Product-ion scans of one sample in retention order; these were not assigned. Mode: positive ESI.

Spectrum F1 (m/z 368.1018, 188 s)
81.034 | 1
84.081 | 1
86.097 | 1
91.889 | 1
95.086 | 1
116.071 | 1
124.076 | 1
246.099 | 1
313.180 | 1
368.102 | 100

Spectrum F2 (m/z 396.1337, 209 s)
70.065 | 7
81.034 | 6
86.097 | 14
131.071 | 7
159.116 | 5
180.102 | 8
315.122 | 8
343.118 | 6
377.280 | 5
396.133 | 100

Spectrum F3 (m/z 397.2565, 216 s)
71.086 | 9
84.081 | 9
91.888 | 10
91.891 | 9
93.070 | 10
124.076 | 11
129.055 | 9
147.065 | 10
271.868 | 8
397.257 | 100

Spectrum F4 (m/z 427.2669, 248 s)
72.107 | 4
81.034 | 4
84.081 | 5
91.888 | 4
111.136 | 4
256.242 | 4
268.939 | 3
305.108 | 11
310.112 | 4
427.267 | 100

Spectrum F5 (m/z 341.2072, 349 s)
88.112 | 5
90.977 | 6
105.034 | 10
107.086 | 5
163.075 | 7
202.084 | 5
277.181 | 7
301.142 | 11
323.274 | 9
341.207 | 100

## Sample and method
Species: Homo sapiens
Mass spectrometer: Q Exactive
Preparation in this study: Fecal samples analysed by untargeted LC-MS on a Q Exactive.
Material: feces
Clinical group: inflammatory bowel disease
Study: IBD Stool Samples Metabolomics
Keywords: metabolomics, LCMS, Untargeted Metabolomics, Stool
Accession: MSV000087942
